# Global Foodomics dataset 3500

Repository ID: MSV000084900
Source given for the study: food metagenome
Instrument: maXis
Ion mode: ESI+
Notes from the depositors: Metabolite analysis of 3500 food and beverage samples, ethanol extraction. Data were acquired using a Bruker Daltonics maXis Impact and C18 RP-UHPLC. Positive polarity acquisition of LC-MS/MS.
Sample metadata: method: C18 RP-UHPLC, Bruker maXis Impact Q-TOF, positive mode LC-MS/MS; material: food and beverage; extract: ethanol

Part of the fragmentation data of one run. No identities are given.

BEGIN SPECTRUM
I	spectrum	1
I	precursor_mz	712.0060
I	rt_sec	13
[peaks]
[89.1104,100];
[72.0857,54];
[622.0279,33];
[603.0220,14];
[691.0079,14];
[710.0129,11];
[602.0203,11];
[709.0162,9];
[623.0295,9];
[90.1127,6];
[670.9937,6];
[90.9793,5];
[540.0052,5];
[689.0098,5]
END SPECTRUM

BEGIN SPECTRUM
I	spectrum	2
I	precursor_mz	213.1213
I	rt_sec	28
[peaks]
[125.0712,100];
[70.0702,72];
[195.0750,20];
[166.0963,13];
[116.0712,10];
[138.1030,8];
[153.0653,8];
[126.0743,6];
[98.9783,6];
[110.9761,4];
[128.9884,3];
[98.0610,3];
[109.0765,3];
[84.9630,3]
END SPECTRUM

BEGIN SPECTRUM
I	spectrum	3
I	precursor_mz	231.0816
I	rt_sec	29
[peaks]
[142.0855,100];
[229.1526,84];
[70.0700,16];
[124.0775,11];
[170.1169,11];
[98.0988,11];
[128.1069,9];
[143.0888,8];
[114.0569,7];
[128.9884,7];
[152.1087,6];
[162.1005,6];
[115.0582,5];
[168.0664,5]
END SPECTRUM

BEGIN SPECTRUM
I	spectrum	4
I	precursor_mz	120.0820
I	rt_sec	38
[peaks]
[103.0564,100];
[91.0568,59];
[77.0427,45];
[120.0812,23];
[105.0460,17];
[118.0665,11];
[102.0482,11];
[95.0512,10];
[104.0605,8];
[96.0555,4];
[78.0465,3];
[92.0583,3];
[93.0735,3];
[65.0453,3]
END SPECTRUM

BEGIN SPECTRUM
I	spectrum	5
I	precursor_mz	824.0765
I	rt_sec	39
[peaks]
[203.0508,100];
[644.0102,46];
[365.1019,11];
[204.0555,8];
[210.0482,7];
[188.0648,5];
[645.0117,5];
[201.0726,4];
[203.0188,3];
[622.0192,3]
END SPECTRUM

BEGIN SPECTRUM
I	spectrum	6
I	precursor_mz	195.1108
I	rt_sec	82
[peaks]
[98.0624,100];
[195.1115,51];
[135.0452,37];
[107.0512,23];
[70.0706,22];
[99.0655,9];
[136.0467,6];
[91.0576,4]
END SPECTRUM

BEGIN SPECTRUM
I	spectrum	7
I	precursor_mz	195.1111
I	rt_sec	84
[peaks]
[98.0621,100];
[195.1111,41];
[70.0707,30];
[135.0450,26];
[107.0518,9];
[99.0658,6];
[136.0453,4];
[84.9633,4]
END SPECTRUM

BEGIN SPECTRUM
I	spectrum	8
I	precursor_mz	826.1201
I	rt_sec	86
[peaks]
[622.0280,100];
[188.0691,29];
[623.0323,15];
[205.0950,13];
[189.0722,3];
[203.0516,2];
[624.0341,2]
END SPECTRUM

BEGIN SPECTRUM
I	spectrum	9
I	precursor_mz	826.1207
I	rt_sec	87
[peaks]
[622.0284,100];
[188.0695,32];
[623.0311,15];
[205.0952,12];
[189.0730,4];
[203.0498,3];
[206.0976,2];
[540.0060,2];
[146.0603,2];
[249.0602,2]
END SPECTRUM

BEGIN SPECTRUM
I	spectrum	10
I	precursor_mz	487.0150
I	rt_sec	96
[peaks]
[130.0652,100];
[391.0903,40];
[342.9719,20];
[185.0389,18];
[158.9957,16];
[201.0056,14];
[324.9588,13];
[229.0384,11];
[271.0346,11];
[360.9791,11];
[177.0054,9];
[98.9761,8];
[392.0893,7];
[281.0226,7]
END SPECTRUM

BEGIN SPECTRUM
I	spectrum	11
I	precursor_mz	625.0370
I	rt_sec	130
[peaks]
[622.0286,100];
[623.0317,18];
[540.0051,12];
[477.9883,5];
[558.0153,3];
[393.9686,2];
[475.9921,2];
[455.9856,2]
END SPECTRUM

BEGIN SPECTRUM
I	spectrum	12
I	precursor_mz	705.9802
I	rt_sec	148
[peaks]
[644.0103,100];
[622.0293,30];
[705.9831,25];
[602.0188,14];
[645.0184,11];
[685.9713,9];
[288.9228,5]
END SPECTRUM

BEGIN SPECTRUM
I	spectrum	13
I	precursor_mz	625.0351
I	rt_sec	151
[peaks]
[622.0290,100];
[623.0309,18];
[540.0048,11];
[477.9891,4];
[558.0172,4];
[475.9929,2];
[393.9683,2]
END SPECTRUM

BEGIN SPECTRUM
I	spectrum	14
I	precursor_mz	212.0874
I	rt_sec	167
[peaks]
[168.0797,100];
[154.0664,23];
[167.0726,22];
[84.9628,13];
[169.0787,8];
[128.0514,7];
[115.0558,7];
[155.0673,6];
[151.0381,5]
END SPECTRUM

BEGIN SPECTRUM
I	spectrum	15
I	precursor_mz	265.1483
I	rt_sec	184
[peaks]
[177.0537,100];
[145.0290,78];
[117.0341,42];
[120.0823,30];
[149.0583,11];
[178.0582,11];
[146.0322,9];
[72.0859,7];
[192.0805,6];
[70.0709,6];
[103.0565,5];
[120.0431,5];
[136.9336,5];
[116.0704,5]
END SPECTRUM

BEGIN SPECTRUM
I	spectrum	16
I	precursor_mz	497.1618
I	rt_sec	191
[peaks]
[497.1625,100];
[160.0754,13];
[317.0822,12];
[421.1048,11];
[177.0541,6];
[243.0692,4];
[145.0296,3];
[259.0495,3];
[131.0512,3];
[146.0605,2];
[365.1130,2];
[202.0577,2];
[237.0690,2];
[318.0891,2]
END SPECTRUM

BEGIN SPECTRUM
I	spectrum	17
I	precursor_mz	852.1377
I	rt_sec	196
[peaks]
[231.1108,100];
[622.0282,64];
[158.0966,44];
[214.0848,32];
[232.1147,14];
[623.0260,9];
[403.1770,8];
[159.1003,8];
[188.0711,7];
[215.0890,5];
[136.0773,3];
[292.1254,3];
[168.0789,3];
[130.0664,2]
END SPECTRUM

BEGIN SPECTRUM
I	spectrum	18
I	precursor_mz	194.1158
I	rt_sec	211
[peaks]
[120.0816,100];
[103.0560,43];
[135.0446,19];
[107.0512,18];
[121.0839,8];
[104.0592,6];
[91.0575,6];
[93.0728,5];
[79.0603,3];
[136.0483,3];
[77.0427,3];
[108.0550,2]
END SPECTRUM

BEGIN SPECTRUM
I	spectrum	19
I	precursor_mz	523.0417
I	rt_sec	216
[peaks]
[142.9382,100];
[492.0233,26];
[217.0325,21];
[160.0747,18];
[141.9304,12];
[130.0662,10];
[250.0133,9];
[493.0278,5];
[304.9889,4];
[329.9687,4];
[160.9482,4];
[145.0512,4];
[241.0076,4];
[144.9339,4]
END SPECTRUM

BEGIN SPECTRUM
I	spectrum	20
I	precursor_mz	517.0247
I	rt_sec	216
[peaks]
[160.0749,100];
[130.0652,58];
[145.0517,20];
[98.9773,19];
[158.9951,19];
[421.1022,19];
[201.0050,17];
[219.0178,17];
[237.0253,16];
[390.0836,16];
[217.0120,11];
[161.0765,10];
[185.0400,10];
[298.9712,9]
END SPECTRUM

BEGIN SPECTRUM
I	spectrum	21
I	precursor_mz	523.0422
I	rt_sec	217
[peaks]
[142.9381,100];
[492.0233,26];
[217.0324,24];
[160.0749,14];
[141.9296,13];
[130.0641,8];
[185.0411,7];
[144.9346,7];
[304.9896,7];
[250.0107,6];
[296.9892,5];
[494.0159,5];
[493.0272,4];
[161.0800,4]
END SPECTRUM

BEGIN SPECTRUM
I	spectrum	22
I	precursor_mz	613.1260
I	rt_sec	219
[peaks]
[162.0359,100];
[127.0397,12];
[163.0400,11];
[410.0871,8];
[145.0491,5];
[204.0427,5];
[159.0291,5];
[164.0312,4];
[231.0470,4];
[85.0326,4];
[109.0304,3];
[411.0910,2];
[99.0454,2];
[105.0196,2]
END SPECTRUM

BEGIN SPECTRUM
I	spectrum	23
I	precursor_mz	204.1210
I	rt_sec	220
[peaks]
[86.0999,100];
[158.1162,22];
[145.0754,13];
[130.0658,7];
[131.0721,7];
[128.9498,5]
END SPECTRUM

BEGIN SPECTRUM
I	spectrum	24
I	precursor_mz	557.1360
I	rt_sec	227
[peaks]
[192.0464,100];
[160.0210,55];
[193.0493,13];
[161.0240,7];
[159.0665,5];
[194.0429,5];
[162.0183,2];
[213.1218,2]
END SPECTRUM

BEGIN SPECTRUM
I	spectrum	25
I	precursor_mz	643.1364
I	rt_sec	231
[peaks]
[192.0461,100];
[160.0203,36];
[193.0483,10];
[194.0443,4];
[159.0668,3];
[602.0223,3];
[161.0227,3];
[162.0153,2];
[145.0500,2]
END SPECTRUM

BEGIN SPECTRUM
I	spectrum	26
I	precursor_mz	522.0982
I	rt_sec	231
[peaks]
[161.0612,100];
[296.0479,38];
[151.0371,37];
[192.0459,36];
[162.0612,35];
[408.2202,22];
[133.0834,22]
END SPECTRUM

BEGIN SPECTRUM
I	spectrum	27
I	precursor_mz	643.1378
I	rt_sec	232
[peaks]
[192.0457,100];
[160.0218,53];
[602.0262,18];
[622.0220,14];
[317.0711,12]
END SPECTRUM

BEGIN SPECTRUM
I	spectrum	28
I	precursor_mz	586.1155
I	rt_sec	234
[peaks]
[192.0460,100];
[160.0205,53];
[193.0497,12];
[161.0243,7];
[159.0674,5];
[194.0421,4];
[127.0389,4];
[162.0165,3];
[159.0269,2]
END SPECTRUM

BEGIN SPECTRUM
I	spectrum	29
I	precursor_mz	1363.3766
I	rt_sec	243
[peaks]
[207.0636,100];
[208.0632,11];
[369.1139,10];
[737.2154,6];
[303.0514,6];
[351.1064,4];
[465.1015,4];
[135.0028,3];
[370.1203,3];
[575.1661,3];
[738.2393,3];
[175.0291,2]
END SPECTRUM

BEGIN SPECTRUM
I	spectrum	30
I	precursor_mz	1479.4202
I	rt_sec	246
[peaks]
[207.0639,100];
[177.0540,43];
[369.1167,23];
[707.2081,10];
[339.1033,9];
[208.0666,8];
[178.0576,7];
[351.1070,6];
[708.2173,5];
[321.0933,5];
[370.1170,4];
[545.1624,3];
[145.0245,3]
END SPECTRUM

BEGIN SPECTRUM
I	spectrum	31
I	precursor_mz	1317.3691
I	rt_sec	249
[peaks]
[207.0637,100];
[177.0529,55];
[369.1158,21];
[208.0649,16];
[707.2167,14];
[449.1023,11];
[339.1060,8];
[287.0525,7];
[178.0568,5];
[321.0901,5];
[176.0404,5]
END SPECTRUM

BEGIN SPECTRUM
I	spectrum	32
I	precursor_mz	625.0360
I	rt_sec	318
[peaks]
[622.0289,100];
[623.0318,18];
[540.0059,12];
[558.0152,4];
[477.9881,4];
[393.9697,3];
[475.9942,2];
[455.9869,2]
END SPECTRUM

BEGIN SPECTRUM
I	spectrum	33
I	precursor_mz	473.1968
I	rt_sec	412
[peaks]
[337.2720,100];
[306.2755,30];
[473.1964,18];
[455.1891,9];
[136.9306,9];
[95.0876,8];
[109.1026,8];
[373.1952,8];
[98.9872,7];
[133.0994,5];
[263.2357,5];
[210.9645,5];
[81.0733,4];
[271.1265,4]
END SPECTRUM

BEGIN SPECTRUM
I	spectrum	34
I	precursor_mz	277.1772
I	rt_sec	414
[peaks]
[137.0595,100];
[184.0720,61];
[104.1087,36];
[136.9303,26];
[180.9559,25];
[112.9912,25];
[162.9457,23];
[125.0003,17];
[198.9664,13];
[154.9414,13];
[131.0023,11];
[210.9662,10];
[86.1007,10];
[122.0361,10]
END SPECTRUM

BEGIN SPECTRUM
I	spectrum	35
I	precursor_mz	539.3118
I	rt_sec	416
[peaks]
[483.2476,100];
[104.1086,45];
[146.9804,22];
[337.2731,13];
[484.2458,12];
[439.2235,5];
[86.1015,2];
[95.0845,2];
[485.2564,2]
END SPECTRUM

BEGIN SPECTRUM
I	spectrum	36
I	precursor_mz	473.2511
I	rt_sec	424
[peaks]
[433.2299,100];
[313.2728,46];
[434.2340,20];
[415.2194,11];
[195.0014,10];
[353.2604,9];
[473.2499,8];
[120.9662,7];
[314.2785,6];
[261.1153,4];
[239.2352,4];
[373.1970,4];
[81.0744,4]
END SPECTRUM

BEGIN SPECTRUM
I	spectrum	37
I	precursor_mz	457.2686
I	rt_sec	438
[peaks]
[457.2748,100];
[105.0700,6];
[312.2904,6];
[337.2731,5]
END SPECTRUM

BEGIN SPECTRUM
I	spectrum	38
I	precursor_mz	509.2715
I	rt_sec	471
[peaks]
[509.2715,100];
[507.3257,31];
[337.2725,18];
[338.2732,7];
[173.0039,5]
END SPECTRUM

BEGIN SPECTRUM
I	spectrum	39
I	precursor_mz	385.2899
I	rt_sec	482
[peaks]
[385.2897,100];
[324.3263,22];
[325.3257,6]
END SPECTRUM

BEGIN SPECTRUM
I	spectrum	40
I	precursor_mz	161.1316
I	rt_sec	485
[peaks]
[105.0718,100];
[119.0866,53];
[91.0575,51];
[117.0712,29];
[131.0852,26];
[79.0586,21];
[93.0724,17];
[81.0751,16];
[103.0570,14];
[77.0436,14];
[133.0999,13];
[161.1312,12];
[106.0745,9];
[104.0636,9]
END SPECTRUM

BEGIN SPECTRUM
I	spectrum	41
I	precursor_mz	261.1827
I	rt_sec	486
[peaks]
[119.0869,100];
[105.0717,89];
[91.0574,40];
[161.1326,38];
[81.0745,29];
[93.0715,29];
[117.0712,26];
[133.1013,21];
[79.0589,18];
[106.0744,10];
[120.0904,9];
[83.0539,9];
[107.0875,8];
[134.1064,8]
END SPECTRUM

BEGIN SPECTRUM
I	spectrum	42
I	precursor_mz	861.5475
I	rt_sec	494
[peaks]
[285.1810,100];
[443.2772,88];
[343.2207,64];
[283.1648,45];
[241.1527,33];
[444.2787,33];
[286.1844,31];
[441.2602,31];
[341.2069,21];
[125.0587,18];
[344.2253,14];
[123.0420,13];
[303.1879,11];
[161.1305,10]
END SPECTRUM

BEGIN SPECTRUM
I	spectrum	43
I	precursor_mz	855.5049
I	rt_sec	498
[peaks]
[339.1913,100];
[439.2424,55];
[340.1950,22];
[239.1404,22];
[440.2507,10];
[123.0404,8];
[157.1007,4];
[341.2021,4];
[441.2549,4];
[271.1260,3];
[217.1584,3];
[240.1408,3];
[161.0999,3];
[189.1615,3]
END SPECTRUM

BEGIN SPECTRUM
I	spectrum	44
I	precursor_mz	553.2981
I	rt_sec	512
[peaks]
[550.6285,100];
[551.6317,49];
[553.2949,25];
[339.2879,10];
[134.9996,4];
[551.3633,3];
[283.2619,3]
END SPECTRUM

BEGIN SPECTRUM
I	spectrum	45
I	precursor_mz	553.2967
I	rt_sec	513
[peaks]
[550.6283,100];
[551.6309,50];
[553.2931,29];
[339.2882,9];
[298.3372,4];
[128.9528,3]
END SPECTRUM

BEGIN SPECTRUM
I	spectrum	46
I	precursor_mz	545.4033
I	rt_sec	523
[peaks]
[545.4038,100];
[135.0025,7]
END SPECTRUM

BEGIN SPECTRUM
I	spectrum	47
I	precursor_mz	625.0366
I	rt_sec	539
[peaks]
[622.0288,100];
[623.0314,18];
[540.0054,11];
[477.9884,4];
[558.0164,4];
[475.9923,2];
[393.9692,2];
[455.9871,2]
END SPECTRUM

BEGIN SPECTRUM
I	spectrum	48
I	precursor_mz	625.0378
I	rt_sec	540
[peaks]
[622.0284,100];
[623.0316,19];
[540.0056,12];
[477.9876,4];
[558.0168,4];
[475.9926,3];
[393.9685,3];
[455.9855,2]
END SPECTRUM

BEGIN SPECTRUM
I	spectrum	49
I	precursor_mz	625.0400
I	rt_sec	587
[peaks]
[622.0286,100];
[623.0321,17];
[540.0049,11];
[477.9891,5];
[558.0167,4];
[475.9936,2];
[393.9688,2];
[455.9867,2]
END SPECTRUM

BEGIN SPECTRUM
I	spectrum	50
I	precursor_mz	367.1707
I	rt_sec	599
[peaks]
[184.8862,100];
[365.1893,77];
[209.0768,55];
[237.1060,49]
END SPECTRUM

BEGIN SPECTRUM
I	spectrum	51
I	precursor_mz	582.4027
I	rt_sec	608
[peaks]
[582.4009,100];
[579.6578,29];
[579.3406,17];
[580.6687,12];
[197.0754,12];
[184.8864,11];
[123.0434,11];
[580.6026,10];
[295.1536,10];
[181.0836,8];
[209.0742,7]
END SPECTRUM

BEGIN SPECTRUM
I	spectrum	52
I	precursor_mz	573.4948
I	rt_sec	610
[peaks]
[573.4978,100];
[571.4674,11];
[123.0405,7];
[184.8858,7];
[571.4111,6];
[342.7717,5];
[311.1450,5]
END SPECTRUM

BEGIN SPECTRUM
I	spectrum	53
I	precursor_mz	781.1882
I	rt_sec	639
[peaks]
[781.1913,100];
[357.0669,7];
[355.0664,7];
[356.0671,4];
[73.0518,3];
[371.0996,3];
[285.0099,3];
[360.0328,3];
[225.0415,3];
[223.0578,3];
[209.0752,3];
[373.0848,2];
[299.0611,2];
[123.0428,2]
END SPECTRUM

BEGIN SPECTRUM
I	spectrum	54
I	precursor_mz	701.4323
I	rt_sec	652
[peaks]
[701.4334,100];
[123.0428,8];
[355.0684,6];
[211.0937,5];
[181.0808,5];
[193.0806,4];
[511.2557,4];
[209.0792,4];
[267.1179,3];
[365.1016,3];
[197.0741,3];
[177.0851,3];
[285.0070,3];
[223.0647,3]
END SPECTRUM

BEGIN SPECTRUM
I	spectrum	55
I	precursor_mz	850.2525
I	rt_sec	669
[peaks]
[355.0683,100];
[429.0878,35];
[299.0600,33];
[359.0247,30];
[371.0990,29];
[356.0683,26];
[223.0601,18];
[285.0056,17];
[281.0473,17];
[372.1008,15];
[267.0008,13];
[357.0670,13];
[341.0139,12];
[300.0592,11]
END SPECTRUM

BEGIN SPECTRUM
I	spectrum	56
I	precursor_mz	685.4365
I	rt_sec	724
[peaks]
[685.4359,100]
END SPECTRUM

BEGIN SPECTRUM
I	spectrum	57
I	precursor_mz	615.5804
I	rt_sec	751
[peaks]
[615.5800,100];
[251.1249,1];
[195.0953,1];
[181.0826,1];
[613.3120,1];
[123.0427,1];
[211.0949,1];
[293.1381,1];
[311.1455,1];
[329.1502,1];
[158.9623,1];
[235.1306,1];
[365.2020,1];
[115.9653,1]
END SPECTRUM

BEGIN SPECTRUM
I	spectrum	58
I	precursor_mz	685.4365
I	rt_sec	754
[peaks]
[685.4380,100];
[683.4324,9];
[123.0424,7];
[311.1445,5];
[237.1075,5];
[181.0829,5];
[209.0761,5];
[683.6358,4];
[295.1512,4];
[195.0995,3];
[351.1740,3];
[683.6040,3]
END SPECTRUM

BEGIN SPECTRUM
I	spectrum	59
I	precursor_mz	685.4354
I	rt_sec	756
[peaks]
[685.4366,100];
[123.0415,9];
[209.0767,7];
[226.9509,7];
[323.1476,7];
[683.4401,5];
[383.1598,5];
[193.0791,4];
[158.9631,4];
[255.1247,4];
[281.0956,4];
[165.0521,4];
[221.1075,4];
[163.0715,3]
END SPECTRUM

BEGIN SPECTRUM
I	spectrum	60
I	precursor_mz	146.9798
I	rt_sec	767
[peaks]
[62.9355,100];
[123.9642,97];
[64.9333,82];
[121.9666,77];
[131.9618,34];
[133.9604,29];
[103.9579,19];
[105.9567,19];
[90.9357,6];
[106.0657,5]
END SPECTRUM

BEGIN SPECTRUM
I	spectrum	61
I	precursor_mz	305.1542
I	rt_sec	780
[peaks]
[305.1547,100];
[303.1390,26];
[167.9913,8];
[219.1317,7];
[212.2376,5];
[249.1076,4]
END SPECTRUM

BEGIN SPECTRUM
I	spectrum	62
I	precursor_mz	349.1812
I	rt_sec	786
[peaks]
[349.1807,100];
[347.1685,15];
[90.9793,4];
[209.0736,4];
[132.9905,4];
[291.1622,4];
[177.0897,3];
[103.0145,3];
[293.1313,3]
END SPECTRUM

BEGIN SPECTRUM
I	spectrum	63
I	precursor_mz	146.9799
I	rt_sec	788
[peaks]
[62.9359,100];
[64.9335,96];
[123.9649,78];
[121.9664,71];
[131.9620,42];
[133.9599,27];
[105.9557,20];
[103.9573,20];
[122.0972,4];
[132.9624,4];
[107.0735,4];
[122.9691,3];
[133.0786,3];
[104.9614,3]
END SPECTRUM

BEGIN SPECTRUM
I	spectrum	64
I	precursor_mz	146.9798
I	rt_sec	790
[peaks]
[62.9356,100];
[64.9334,100];
[121.9665,82];
[123.9650,63];
[131.9616,40];
[133.9596,29];
[103.9577,29];
[105.9556,22];
[107.0752,5];
[122.9718,4];
[122.0963,3];
[104.9594,2]
END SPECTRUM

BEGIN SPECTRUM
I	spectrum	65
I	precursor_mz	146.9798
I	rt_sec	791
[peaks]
[64.9333,100];
[62.9356,93];
[121.9668,67];
[123.9649,60];
[131.9613,35];
[133.9602,30];
[105.9551,22];
[103.9576,22];
[107.0732,3];
[122.9679,3]
END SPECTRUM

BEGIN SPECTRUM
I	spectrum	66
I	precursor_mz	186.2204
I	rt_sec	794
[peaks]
[116.9727,100];
[118.9685,50];
[126.9679,49];
[98.9634,23];
[128.9621,20];
[148.9601,14];
[114.9569,12];
[100.9578,11];
[117.9790,11];
[115.9637,8];
[150.9576,6];
[119.9732,5];
[127.9747,5];
[120.9658,5]
END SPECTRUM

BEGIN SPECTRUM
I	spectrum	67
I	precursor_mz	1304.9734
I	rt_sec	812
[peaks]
[701.9628,100];
[703.9587,48];
[1304.9646,25];
[711.9514,23];
[683.9463,20];
[702.9683,18];
[685.9419,14];
[704.9724,7];
[713.9456,6];
[724.9775,3];
[712.9529,3]
END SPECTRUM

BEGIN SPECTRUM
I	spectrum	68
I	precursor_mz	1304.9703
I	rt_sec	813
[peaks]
[701.9628,100];
[703.9603,37];
[683.9503,20];
[1304.9655,17];
[711.9555,16];
[685.9483,13];
[702.9587,11];
[713.9458,6];
[704.9769,4];
[622.0245,4];
[582.0241,4]
END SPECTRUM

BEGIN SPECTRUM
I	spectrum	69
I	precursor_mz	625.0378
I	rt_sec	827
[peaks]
[622.0286,100];
[623.0311,18];
[540.0048,12];
[477.9894,4];
[558.0161,4];
[393.9691,2];
[475.9930,2]
END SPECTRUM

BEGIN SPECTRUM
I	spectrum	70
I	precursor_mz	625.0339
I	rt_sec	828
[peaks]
[622.0287,100];
[623.0314,19];
[540.0051,11];
[477.9881,4];
[558.0162,4];
[393.9691,3];
[475.9932,3]
END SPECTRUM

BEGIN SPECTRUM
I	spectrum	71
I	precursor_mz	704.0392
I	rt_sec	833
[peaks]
[644.0120,100];
[622.0367,14];
[602.0226,13];
[645.0167,9];
[685.9683,5]
END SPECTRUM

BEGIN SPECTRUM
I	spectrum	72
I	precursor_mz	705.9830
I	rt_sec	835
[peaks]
[644.0105,100];
[705.9791,28];
[622.0279,22];
[602.0215,17];
[645.0133,16];
[603.0243,6]
END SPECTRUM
